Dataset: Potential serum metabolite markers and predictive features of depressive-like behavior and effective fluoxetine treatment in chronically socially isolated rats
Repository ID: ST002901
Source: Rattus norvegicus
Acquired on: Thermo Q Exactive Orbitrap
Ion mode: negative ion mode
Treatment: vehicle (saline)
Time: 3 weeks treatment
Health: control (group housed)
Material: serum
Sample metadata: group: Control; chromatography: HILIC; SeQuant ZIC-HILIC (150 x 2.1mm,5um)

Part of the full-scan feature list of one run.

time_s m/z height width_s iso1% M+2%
23 89.0469 1.2e4 32 - -
26 89.0290 2.0e4 32 - -
30 87.0093 2.5e5 21 - -
30 75.0089 8.3e4 22 - -
30 94.9258 6.4e4 42 - -
30 125.9301 3.5e4 22 - -
33 116.9085 1.6e5 35 - -
40 138.0320 4.0e4 14 - -
40 347.8304 8.2e3 39 - -
44 61.9900 1.1e4 21 - -
48 307.1946 3.5e5 10 - -
54 110.9771 2.0e5 17 - -
58 215.1657 5.1e5 13 - -
58 309.2072 4.4e5 17 - -
58 209.1189 3.8e5 17 - -
58 267.1600 3.6e5 10 - -
58 355.2046 2.8e5 17 - -
58 233.1549 2.1e5 20 - -
58 162.9834 1.8e5 20 - -
58 293.2125 1.8e5 17 - -
58 249.1508 1.3e5 10 - -
58 607.4569 1.0e5 17 - -
58 236.1057 8.0e4 31 - -
58 231.0895 7.7e4 20 - -
58 327.2539 4.7e4 17 - -
61 153.0569 4.8e5 20 - -
61 225.1138 4.4e5 20 - -
61 343.2128 3.1e5 17 - -
61 435.2751 2.9e5 13 - -
61 158.0833 2.6e5 13 - -
61 145.0521 2.5e5 20 - -
61 121.0309 2.5e5 13 - -
61 185.0828 2.5e5 10 - -
61 255.1603 2.3e5 10 - -
61 183.1034 2.2e5 20 - -
61 136.8645 2.0e5 13 - -
61 179.0553 1.9e5 13 - -
61 341.1968 1.6e5 17 - -
61 393.2293 1.5e5 17 - -
61 179.0723 1.4e5 13 - -
61 253.1447 1.4e5 17 - -
61 141.0935 1.2e5 10 - -
61 389.2698 1.1e5 17 - -
61 169.0880 1.1e5 17 - -
61 161.0245 1.1e5 17 - -
61 195.1035 1.0e5 17 - -
61 237.1136 1.0e5 27 - -
61 89.0218 9.1e4 20 - -
61 621.4371 9.0e4 13 - -
61 313.2023 8.8e4 17 - -
61 139.1142 8.5e4 17 - -
61 197.1188 8.2e4 17 - -
61 477.3236 8.2e4 23 - -
61 193.0874 7.5e4 17 - -
61 161.0466 7.1e4 23 - -
61 152.0364 6.9e4 10 - -
61 155.0725 6.7e4 27 - -
64 885.5502 5.3e5 10 - -
64 291.0663 4.9e5 13 - -
64 87.0093 4.9e5 17 - -
64 160.8430 4.1e5 23 - -
64 126.9372 4.0e5 13 - -
64 134.8665 3.9e5 13 - -
64 66.0097 3.5e5 10 - -
64 118.9055 3.4e5 13 - -
64 116.9085 3.3e5 13 - -
64 92.0352 2.8e5 17 - -
64 128.9343 2.5e5 13 - -
64 96.0099 2.1e5 20 - -
64 231.9320 1.9e5 10 - -
64 75.0089 1.7e5 13 - -
64 135.9722 1.4e5 13 - -
64 144.0677 5.8e4 23 - -
64 198.0238 3.2e4 31 - -
68 116.9300 2.4e5 34 - -
68 146.9672 8.1e4 17 - -
68 204.1246 3.9e4 14 - -
68 119.9483 3.3e4 14 - -
68 133.9930 1.3e4 17 - -
71 218.1039 3.6e5 17 10 -
71 213.1503 1.5e5 10 - -
71 256.0652 7.4e4 14 - -
71 281.0990 7.4e4 20 - -
71 254.0803 5.1e4 14 - -
71 430.1273 2.7e4 20 - -
71 422.0955 2.5e4 14 - -
74 157.0880 4.7e5 10 - -
74 257.1761 1.5e5 10 - -
74 201.0571 1.3e5 17 - -
74 261.0438 6.8e4 10 - -
78 271.2280 5.2e5 14 17 -
78 215.1297 4.8e5 10 - -
78 329.2335 4.4e5 17 19 -
78 103.0411 3.9e5 27 - -
78 195.0306 3.7e5 10 - -
78 468.2602 2.3e5 17 - -
78 299.2592 2.0e5 14 - -
78 451.2702 2.0e5 17 - -
78 171.0674 1.7e5 14 - -
78 392.2292 1.6e5 14 - -
78 233.0129 1.3e5 17 - -
78 227.1294 1.2e5 14 - -
78 365.2100 6.9e4 14 - -
78 253.1448 4.2e4 14 - -
78 239.1293 2.8e4 17 - -
78 208.0657 2.2e4 14 - -
78 61.9899 2.0e4 14 - -
81 229.1449 4.3e5 14 - -
81 125.0985 3.6e5 10 - -
81 143.0726 3.6e5 10 - -
81 145.0882 2.5e5 17 - -
81 351.2178 2.4e5 14 22 -
81 225.1138 2.0e5 14 - -
81 163.0412 1.8e5 10 - -
81 199.0984 1.5e5 10 - -
81 153.0569 1.4e5 14 - -
81 183.1035 1.4e5 20 - -
81 173.1192 1.2e5 14 - -
81 414.2134 1.2e5 14 - -
81 213.1139 1.2e5 14 - -
81 331.1915 1.1e5 10 - -
81 125.9302 9.9e4 27 - -
81 327.2178 9.4e4 17 - -
81 251.0927 8.3e4 17 - -
81 377.2336 7.4e4 10 - -
81 430.2084 6.2e4 10 - -
81 301.2019 6.0e4 14 - -
81 235.0286 4.6e4 14 - -
81 122.0262 4.2e4 14 - -
81 169.0881 4.2e4 14 - -
81 297.1707 2.3e4 14 - -
85 243.1239 3.8e5 10 - -
85 83.0255 2.9e5 10 - -
85 241.1449 7.0e4 10 - -
85 369.2288 4.3e4 10 - -
85 152.0365 3.9e4 10 - -
85 267.1241 3.4e4 14 - -
85 299.1864 3.2e4 14 - -
85 283.1550 3.1e4 17 - -
88 143.0362 1.2e5 20 - -
88 202.9660 9.3e4 14 - -
88 345.2281 9.1e4 10 - -
88 101.0255 5.8e4 14 - -
91 144.0677 3.4e5 20 - -
91 161.0829 3.3e5 13 - -
91 121.0308 3.1e5 16 - -
91 188.0936 2.3e5 16 - -
91 136.8643 1.6e5 39 - -
91 215.0931 1.1e5 23 - -
95 135.0464 4.6e5 16 - -
95 157.0516 2.8e5 16 - -
95 156.0678 2.7e5 13 - -
95 217.0720 1.5e5 16 - -
95 144.0465 1.3e5 23 - -
95 217.1083 1.0e5 23 - -
98 91.0043 4.3e5 46 - -
98 89.0307 4.2e5 13 - -
98 203.0931 3.8e5 16 - -
98 375.1844 3.2e5 13 - -
98 160.8979 1.6e5 20 - -
98 162.8950 1.2e5 20 - -
98 197.8086 9.8e4 20 - -
98 72.9932 9.7e4 20 - -
98 195.8115 8.6e4 26 - -
98 128.0366 6.6e4 75 - -
98 257.0126 6.3e4 20 - -
98 79.9562 6.2e4 29 - -
101 314.9736 4.2e5 16 - -
101 85.0299 2.0e5 26 - -
101 134.8959 1.8e5 36 - -
104 245.0488 4.0e5 13 - -
104 324.0005 1.6e5 13 - -
104 147.0132 8.0e4 10 - -
108 363.0181 4.8e5 10 - -
108 337.0388 4.7e5 10 - -
108 329.0700 4.7e5 13 - -
108 389.0911 4.3e5 13 - -
108 265.0751 4.3e5 13 - -
108 430.1273 3.1e5 10 - -
108 188.9504 1.6e5 36 - -
108 101.0254 9.3e4 13 - -
108 134.9769 5.4e4 16 - -
108 115.0220 3.7e4 26 - -
108 201.0776 2.9e4 26 - -
111 247.0282 2.0e5 23 - -
111 100.9346 1.6e5 52 - -
111 425.1818 1.6e5 10 - -
111 251.0958 1.3e5 10 - -
111 174.0779 9.1e4 13 - -
111 216.0881 8.4e4 16 - -
111 289.1659 2.4e4 16 - -
114 463.2894 2.2e5 13 - -
114 188.0030 1.7e5 13 - -
114 329.1607 1.1e5 10 - -
114 159.0308 6.0e4 20 - -
114 264.9658 6.0e4 13 - -
114 469.2263 4.5e4 13 - -
117 115.0050 3.6e5 13 - -
117 207.0126 2.4e5 10 - -
117 127.0162 1.5e5 10 - -
117 279.0000 1.2e5 19 - -
117 199.0077 1.2e5 13 - -
117 155.8752 6.3e4 39 - -
117 160.8430 5.5e4 16 - -
117 263.0051 3.3e4 13 - -
117 259.1183 2.7e4 23 - -
117 334.1327 2.5e4 16 - -
121 152.9874 4.1e5 13 - -
121 231.0335 3.6e5 13 - -
121 243.0332 3.5e5 13 - -
121 177.0235 2.2e5 16 - -
121 373.1323 2.1e5 13 - -
121 274.0389 1.8e5 13 - -
121 273.0437 1.5e5 13 - -
121 192.9817 1.4e5 23 - -
121 258.0441 1.1e5 13 - -
121 293.0155 9.0e4 13 - -
121 236.0963 6.5e4 13 - -
121 233.0126 5.9e4 10 - -
121 289.0383 5.4e4 16 - -
121 353.0332 4.6e4 16 - -
121 429.1951 3.3e4 10 - -
121 119.9483 2.2e4 23 - -
121 191.0933 2.0e4 16 - -
124 235.0461 3.6e5 10 - -
124 99.0097 2.5e5 10 - -
124 74.0330 2.4e5 13 - -
124 173.0826 7.7e4 13 - -
124 240.9814 7.1e4 23 - -
124 201.9976 5.6e4 13 - -
124 175.0256 4.3e4 16 - -
124 135.0309 4.2e4 23 - -
124 75.0339 4.0e4 10 - -
124 255.9921 3.9e4 19 - -
124 327.1448 3.8e4 19 - -
124 237.0805 2.5e4 13 - -
124 278.9233 2.5e4 13 - -
127 129.0571 4.7e5 33 - -
127 247.1188 1.1e5 19 - -
127 261.0877 5.9e4 13 - -
127 260.0595 3.6e4 13 - -
127 146.9671 3.0e4 29 - -
130 250.0721 3.8e5 13 14 -
130 249.0880 2.3e5 13 - -
130 153.0204 1.2e5 13 - -
130 173.0271 8.6e4 10 - -
130 653.3013 7.0e4 16 - -
130 187.0619 3.5e4 19 - -
130 107.0515 3.5e4 16 - -
130 114.0573 2.8e4 16 - -
130 172.0309 2.2e4 23 - -
133 74.0249 2.0e5 13 - -
133 190.0364 1.3e5 10 - -
133 464.3014 8.8e4 13 - -
133 249.0804 4.6e4 16 - -
133 423.0394 3.7e4 13 - -
133 361.1505 3.4e4 10 - -
133 162.0240 3.3e4 20 - -
133 251.0231 2.3e4 16 - -
133 320.1171 1.0e4 20 - -
137 91.0043 4.1e5 23 - -
137 96.9611 2.1e5 13 - -
137 131.0725 1.8e5 13 - -
137 144.0313 9.3e4 13 - -
137 159.0672 7.3e4 30 - -
137 182.8752 5.2e4 26 - -
137 333.1554 4.4e4 26 - -
137 162.8401 4.3e4 39 - -
137 79.9566 4.1e4 26 - -
137 415.1795 2.6e4 19 - -
137 179.8807 2.1e4 16 - -
137 118.0172 1.8e4 30 - -
137 116.9358 1.8e4 16 - -
137 259.0279 1.5e4 16 - -
140 171.0131 1.6e5 10 - -
140 317.0909 1.0e5 10 - -
140 99.0461 7.6e4 10 - -
140 293.0236 7.1e4 13 - -
140 493.2442 6.5e4 23 23 -
140 248.0603 5.6e4 13 - -
140 248.0234 4.8e4 16 - -
140 190.0517 4.4e4 16 - -
140 258.0618 3.7e4 10 - -
140 206.9972 3.6e4 16 - -
140 246.0984 1.2e4 26 - -
140 245.1030 1.1e4 23 - -
143 119.0514 1.6e5 13 - -
143 276.0181 1.4e5 10 - -
143 216.0880 5.8e4 13 - -
143 209.0672 4.4e4 20 - -
143 207.0702 2.8e4 13 - -
147 217.0527 3.8e5 10 - -
147 238.9691 3.7e5 13 - -
147 311.0230 2.8e5 13 12 -
147 349.0022 2.6e5 17 - -
147 215.1043 2.1e5 13 - -
147 202.0727 1.5e5 13 - -
147 491.2281 1.2e5 13 31 -
147 216.0564 9.6e4 10 - -
147 239.0597 8.0e4 13 - -
147 159.0124 2.4e4 23 - -
150 146.0469 4.3e5 13 - -
150 116.0518 2.0e5 17 - -
150 108.0466 1.8e5 13 - -
150 363.0753 9.3e4 13 - -
150 259.1296 8.7e4 13 - -
150 249.0074 7.4e4 13 - -
150 258.0079 6.3e4 17 - -
150 190.9662 5.4e4 30 - -
150 223.0650 4.9e4 17 - -
150 327.0114 4.8e4 13 - -
150 399.0852 4.7e4 13 - -
150 200.0934 3.3e4 17 - -
150 186.9152 1.7e4 30 - -
150 101.9347 1.6e4 20 - -
153 253.0177 2.7e5 14 16 -
153 102.0206 1.5e5 17 - -
153 209.0130 9.5e4 17 - -
153 698.4493 5.2e4 14 - -
153 98.0257 3.8e4 17 - -
153 235.0727 3.6e4 14 - -
153 275.0231 3.1e4 14 - -
153 179.0391 2.5e4 27 - -
153 151.0080 2.1e4 17 - -
153 188.9134 9.2e3 17 - -
157 71.0139 2.5e5 20 - -
157 134.8959 2.5e5 27 - -
157 229.0177 2.3e5 13 8 9
157 670.4177 1.6e5 13 51 -
157 210.0234 1.5e5 13 - -
157 218.0132 1.5e5 20 - -
157 633.4374 1.1e5 13 - -
157 205.0358 9.1e4 20 - -
157 186.0462 7.4e4 20 - -
157 136.8927 6.1e4 30 - -
157 496.2737 5.8e4 17 - -
157 153.0567 4.9e4 13 - -
157 203.0203 4.4e4 17 - -
157 253.0387 3.6e4 17 - -
157 171.8324 2.3e4 23 - -
157 395.0076 2.3e4 23 - -
157 172.0412 2.2e4 43 - -
157 668.4013 1.9e4 13 - -
157 188.0460 1.6e4 20 - -
157 110.0009 1.5e4 36 - -
157 121.0056 1.4e4 13 - -
160 317.0988 2.4e5 13 - -
160 605.4057 2.0e5 17 36 -
160 265.0409 1.9e5 13 - -
160 290.0628 1.9e5 13 14 -
160 111.0213 9.2e4 17 - -
160 204.0881 7.1e4 13 - -
160 184.0621 6.2e4 10 - -
163 615.3671 5.1e5 17 34 32
163 642.3860 4.8e5 13 46 -
163 256.0649 3.6e5 17 16 -
163 446.1222 3.3e5 13 - -
163 785.3794 2.4e5 13 - -
163 273.0649 1.8e5 17 - -
163 745.4205 1.7e5 13 49 -
163 102.0570 1.5e5 10 - -
163 345.1014 8.4e4 17 - -
163 309.1011 4.6e4 13 - -
163 125.0255 3.7e4 33 - -
163 641.3814 1.6e4 13 - -
163 117.9300 1.3e4 33 - -
167 577.3745 4.9e5 13 37 -
167 126.9371 3.6e5 53 - -
167 73.0296 3.6e5 17 - -
167 137.0367 3.5e5 13 - -
167 189.0582 3.0e5 13 - -
167 587.3353 2.0e5 10 - -
167 262.0024 1.9e5 16 - -
167 201.0233 1.4e5 23 - -
167 145.0517 1.4e5 13 - -
167 436.0930 1.4e5 13 - -
167 614.3543 1.2e5 10 - -
167 203.9975 1.2e5 17 - -
167 260.0232 1.2e5 16 - -
167 177.0413 1.1e5 13 - -
167 233.1033 9.7e4 27 - -
167 392.0478 8.8e4 16 - -
167 438.0904 8.5e4 13 - -
167 168.0674 8.1e4 16 - -
167 188.0618 7.7e4 13 - -
167 242.0129 7.6e4 13 - -
167 105.0204 7.2e4 23 - -
167 203.0567 6.7e4 27 - -
167 290.0339 6.3e4 13 - -
167 271.1298 5.6e4 16 - -
167 400.0979 4.8e4 20 - -
167 80.9655 4.7e4 30 - -
167 625.3953 4.4e4 16 - -
167 232.0828 4.1e4 26 - -
167 798.4189 3.6e4 13 - -
167 160.0083 3.4e4 13 - -
167 135.0311 3.4e4 43 - -
167 309.1737 3.0e4 29 - -
167 159.8703 2.9e4 36 - -
167 122.0624 2.7e4 13 - -
